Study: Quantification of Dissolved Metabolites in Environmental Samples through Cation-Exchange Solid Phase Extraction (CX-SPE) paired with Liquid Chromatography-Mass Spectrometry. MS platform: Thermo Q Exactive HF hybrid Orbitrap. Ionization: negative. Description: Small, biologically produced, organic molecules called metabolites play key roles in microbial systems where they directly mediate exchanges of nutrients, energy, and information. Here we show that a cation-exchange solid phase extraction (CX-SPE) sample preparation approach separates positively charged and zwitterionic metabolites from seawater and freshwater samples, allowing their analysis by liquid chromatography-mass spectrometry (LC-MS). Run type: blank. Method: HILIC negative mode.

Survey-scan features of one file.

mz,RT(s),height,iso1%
99.008,789,4.0e4,-
137.940,790,2.2e5,-
268.925,790,1.0e5,-
377.984,792,6.3e4,-
125.899,793,8.1e4,-
229.084,794,4.3e4,-
98.966,794,3.8e4,-
139.006,795,1.2e5,-
69.008,795,8.7e4,-
101.023,795,8.6e4,-
130.998,795,5.4e4,-
74.961,796,4.1e4,-
61.009,796,3.7e4,-
400.869,797,1.6e5,-
61.001,798,2.5e5,-
61.004,799,5.9e4,-
163.024,800,1.6e5,-
188.094,800,3.7e4,-
150.030,801,8.0e4,-
104.024,801,7.5e4,-
79.029,801,6.0e4,-
94.040,801,4.8e4,-
115.050,801,4.8e4,-
137.046,801,4.6e4,-
100.003,801,4.6e4,-
180.077,801,4.5e4,-
132.020,801,3.9e4,-
126.030,801,3.9e4,-
66.009,802,2.9e5,-
159.067,802,2.7e5,9
121.029,802,2.6e5,-
107.024,802,2.3e5,-
65.997,802,1.9e5,-
138.066,802,1.7e5,-
121.040,802,1.6e5,-
149.046,802,1.5e5,-
116.024,802,1.1e5,-
114.935,802,1.0e5,-
201.078,802,9.4e4,-
166.062,802,8.8e4,-
158.046,802,8.6e4,-
160.062,802,8.5e4,-
135.067,802,8.1e4,-
164.046,802,7.9e4,-
135.030,802,7.0e4,-
174.067,802,6.9e4,-
146.055,802,6.4e4,-
162.078,802,6.0e4,-
76.987,802,5.7e4,-
84.027,802,5.3e4,-
176.082,802,5.1e4,-
176.057,802,4.4e4,-
148.062,802,3.9e4,-
146.035,803,9.9e4,-
135.056,803,9.4e4,-
61.017,803,9.2e4,-
166.022,803,8.4e4,-
108.039,803,8.1e4,-
139.006,804,1.3e5,-
232.084,804,4.5e4,-
339.201,804,3.9e4,-
132.039,804,3.7e4,-
294.904,805,2.8e5,-
417.976,805,4.7e4,-
256.086,805,4.3e4,-
162.030,806,5.0e4,-
61.116,807,1.4e5,-
212.017,807,6.9e4,-
347.887,808,4.1e4,-
115.003,809,2.1e5,-
144.975,809,1.8e5,-
134.017,809,1.0e5,-
181.014,809,6.8e4,-
178.934,809,4.6e4,-
212.133,810,7.0e4,-
187.098,811,4.2e4,-
110.071,811,3.8e4,-
89.023,812,7.7e4,-
137.046,813,5.9e4,-
141.030,813,4.2e4,-
61.116,815,1.5e5,-
157.011,815,6.7e4,-
212.132,815,6.3e4,-
61.027,815,5.9e4,-
233.155,815,3.7e4,-
117.020,816,8.3e4,-
76.987,816,7.2e4,-
154.061,816,7.0e4,-
61.003,816,6.4e4,-
238.998,817,8.0e4,-
416.843,817,6.1e4,-
244.906,818,1.0e5,-
157.086,818,3.8e4,-
258.922,820,3.8e4,-
117.091,820,3.7e4,-
152.986,821,1.1e5,-
212.019,821,5.8e4,-
61.002,822,1.8e5,-
139.006,822,1.3e5,-
61.027,822,5.2e4,-
226.994,822,5.1e4,-
227.104,822,4.8e4,-
61.006,823,4.4e4,-
170.004,825,3.9e4,-
144.056,826,2.2e5,-
121.040,826,1.9e5,-
202.073,826,1.7e5,-
172.062,826,1.6e5,-
69.008,826,1.1e5,-
76.003,826,1.1e5,-
152.046,826,1.0e5,-
94.004,826,1.0e5,-
188.057,826,8.8e4,-
215.002,826,8.8e4,-
84.019,826,8.7e4,-
204.089,826,7.9e4,-
176.057,826,6.9e4,-
79.029,826,6.2e4,-
143.035,826,6.0e4,-
241.085,826,5.6e4,-
176.046,826,5.5e4,-
132.019,826,5.0e4,-
188.094,826,5.0e4,-
170.046,826,4.6e4,-
217.072,826,4.6e4,-
162.030,826,4.6e4,-
218.105,826,4.3e4,-
172.070,826,4.3e4,-
168.077,826,4.0e4,-
187.073,826,3.7e4,-
246.898,827,4.5e4,-
212.130,832,6.0e4,-
138.940,832,4.2e4,-
214.080,833,2.5e5,12
141.000,833,1.6e5,-
204.913,833,1.1e5,-
114.935,833,1.0e5,-
281.052,833,6.5e4,-
155.988,833,5.7e4,-
200.986,834,2.3e5,9
99.988,834,1.2e5,-
212.017,834,7.3e4,-
158.072,834,5.8e4,-
93.018,834,4.4e4,-
138.977,834,4.3e4,-
347.886,834,3.9e4,-
172.051,834,5.4e4,-
135.019,834,4.2e4,-
72.008,835,7.4e4,-
61.027,835,6.1e4,-
61.004,835,6.1e4,-
116.959,836,6.8e4,-
112.998,836,6.0e4,-
118.951,836,5.0e4,-
117.091,836,4.5e4,-
101.980,837,5.8e4,-
93.020,837,4.7e4,-
61.116,838,1.5e5,-
116.034,838,3.7e4,-
61.017,839,8.7e4,-
166.062,839,7.5e4,-
180.077,839,6.7e4,-
155.036,839,6.1e4,-
157.011,839,5.6e4,-
126.030,839,5.0e4,-
149.054,839,4.7e4,-
158.035,839,4.6e4,-
168.041,839,3.9e4,-
242.105,839,3.9e4,-
227.104,839,3.7e4,-
214.081,840,2.2e5,-
139.006,840,1.1e5,-
110.939,840,8.1e4,-
212.131,840,6.8e4,-
122.035,841,3.0e5,-
136.942,841,1.3e5,-
142.040,841,8.7e4,-
255.100,841,7.4e4,-
169.051,841,6.0e4,-
122.071,841,4.7e4,-
94.040,841,4.7e4,-
117.020,841,4.4e4,-
223.073,841,4.4e4,-
125.899,843,6.8e4,-
212.134,843,5.6e4,-
440.861,844,7.1e4,-
61.018,844,5.6e4,-
82.960,844,4.0e4,-
122.035,846,2.9e5,-
286.891,846,4.3e4,-
506.833,846,3.9e4,-
215.010,847,5.2e4,-
145.983,848,4.4e4,-
123.901,849,1.9e5,-
222.915,849,4.0e4,-
180.981,850,5.1e4,-
177.981,850,5.0e4,-
177.041,850,4.4e4,-
229.084,850,3.9e4,-
84.990,850,3.8e4,-
334.897,851,2.0e5,-
61.116,851,1.6e5,-
346.872,851,6.8e4,-
212.878,851,5.9e4,-
320.896,851,3.9e4,-
166.062,852,7.7e4,-
199.073,852,5.1e4,-
135.019,852,4.2e4,-
137.054,852,3.9e4,-
207.088,852,3.8e4,-
218.105,852,3.7e4,-
180.077,854,4.4e4,-
84.044,855,3.9e4,-
139.006,856,1.0e5,-
243.992,856,7.1e4,-
78.958,856,4.3e4,-
100.490,857,1.4e5,-
118.998,859,2.0e5,-
93.033,859,1.9e5,-
141.000,859,1.3e5,-
434.898,859,9.3e4,-
188.094,859,4.2e4,-
90.009,860,3.0e5,-
149.008,860,2.4e5,-
93.008,860,2.0e5,-
183.067,860,1.1e5,-
216.089,860,1.1e5,-
210.078,860,1.0e5,-
164.082,860,8.5e4,-
174.067,860,8.0e4,-
196.062,860,7.5e4,-
212.019,860,7.3e4,-
168.981,860,6.7e4,-
185.046,860,5.5e4,-
217.072,860,4.5e4,-
474.891,860,4.2e4,-
147.056,860,3.8e4,-
262.961,861,2.2e5,-
328.933,861,1.5e5,-
189.040,861,5.6e4,-
79.956,862,1.5e5,-
78.966,862,1.0e5,-
368.926,862,8.6e4,-
114.935,862,8.4e4,-
95.013,862,8.4e4,-
424.963,862,4.3e4,-
100.490,863,2.0e5,-
285.965,863,6.7e4,-
158.975,863,4.3e4,-
171.983,864,1.3e5,-
374.952,864,8.0e4,-
134.864,864,5.9e4,-
173.035,866,4.6e4,-
61.017,866,4.2e4,-
61.027,867,6.1e4,-
99.008,868,3.7e4,-
92.032,875,5.6e4,-
66.009,876,3.1e5,-
121.040,876,1.5e5,-
256.927,876,6.2e4,-
370.864,876,5.4e4,-
107.037,876,5.0e4,-
137.046,876,4.7e4,-
237.090,876,4.6e4,-
132.020,876,4.5e4,-
258.922,876,4.2e4,-
215.094,876,4.0e4,-
135.056,877,9.0e4,-
94.004,877,8.4e4,-
61.017,877,6.5e4,-
207.088,877,4.5e4,-
154.061,877,4.2e4,-
93.045,877,4.1e4,-
97.003,877,3.9e4,-
216.934,878,7.5e4,-
150.962,878,7.2e4,-
151.051,878,5.3e4,-
436.836,878,4.9e4,-
89.990,879,1.2e5,-
204.497,879,8.7e4,-
289.950,879,4.8e4,-
61.010,879,4.1e4,-
264.899,880,1.3e5,-
76.003,880,9.6e4,-
76.987,880,7.2e4,-
79.029,880,7.1e4,-
330.871,880,6.1e4,-
222.007,880,4.5e4,-
322.899,880,4.0e4,-
110.969,881,9.8e4,-
340.931,882,5.1e4,-
366.928,882,5.0e4,-
210.972,883,2.9e5,-
262.954,883,1.7e5,-
125.024,883,4.2e4,-
110.969,884,1.1e5,-
200.965,884,9.5e4,-
209.976,884,6.2e4,-
218.105,884,5.0e4,-
117.045,884,4.3e4,-
101.060,885,1.6e5,-
287.954,885,9.3e4,-
212.017,885,7.8e4,-
212.135,885,6.4e4,-
243.088,885,6.0e4,-
348.917,885,5.7e4,-
292.894,885,3.7e4,-
224.906,886,2.0e5,-
107.986,886,9.1e4,-
101.023,886,7.9e4,-
224.094,886,4.1e4,-
158.055,886,3.9e4,-
158.934,887,3.3e5,-
90.991,887,8.2e4,-
380.823,887,6.3e4,-
366.838,887,4.4e4,-
300.866,888,7.8e4,-
181.328,888,7.0e4,-
270.939,889,1.8e5,-
402.805,889,5.0e4,-
358.841,889,1.4e5,-
125.899,889,7.2e4,-
478.791,889,6.8e4,-
269.943,889,6.1e4,-
226.003,890,6.9e4,-
612.829,890,5.7e4,-
61.116,892,1.8e5,-
456.809,892,1.1e5,-
61.027,892,8.3e4,-
139.969,892,7.7e4,-
212.132,892,7.6e4,-
122.024,892,5.5e4,-
215.010,892,4.4e4,-
180.981,893,1.6e5,-
141.000,893,1.5e5,-
96.984,893,1.3e5,-
61.017,893,1.0e5,-
684.972,893,7.1e4,-
576.758,893,6.9e4,-
61.003,893,5.5e4,-
232.883,893,5.4e4,-
81.952,893,5.2e4,-
95.983,893,5.2e4,-
187.097,893,4.1e4,-
374.900,893,4.1e4,-
211.276,893,5.2e4,-
134.975,893,4.5e4,-
336.859,894,3.0e5,-
108.019,894,2.5e5,-
409.002,894,1.7e5,-
95.951,894,1.4e5,-
218.905,894,1.3e5,-
134.915,894,1.2e5,-
180.942,894,9.8e4,-
96.712,894,7.7e4,-
116.934,894,7.6e4,-
104.024,894,7.4e4,-
176.916,894,7.3e4,-
227.103,894,7.0e4,-
61.005,894,5.4e4,-
117.045,894,5.3e4,-
61.116,895,1.9e5,-
308.049,895,1.7e5,-
196.931,895,1.6e5,-
120.937,895,1.5e5,-
195.927,895,1.4e5,-
114.935,895,1.1e5,-
492.880,895,1.1e5,-
176.933,895,9.8e4,-
227.099,895,8.4e4,-
97.207,895,7.2e4,-
178.965,895,6.9e4,-
356.889,895,3.9e4,-
254.912,896,1.1e5,-
125.899,896,7.4e4,-
283.629,896,6.5e4,-
528.951,897,1.1e5,-
314.878,897,9.7e4,-
218.944,897,8.2e4,-
175.937,897,7.7e4,-
648.901,897,7.4e4,-
348.903,897,6.5e4,-
185.999,897,5.9e4,-
230.997,898,2.3e5,-
253.915,898,1.1e5,-
330.893,898,7.7e4,-
197.971,898,3.9e4,-
598.740,899,4.8e4,-
90.009,900,3.3e5,-
191.019,900,1.5e5,-
184.991,900,1.2e5,-
203.056,900,1.1e5,-
176.986,900,1.1e5,-
211.074,900,4.6e4,-
238.891,901,2.0e5,-
260.874,901,1.8e5,-
115.029,901,5.2e4,-
380.823,902,6.5e4,-
132.029,902,6.3e4,-
402.805,902,5.7e4,-
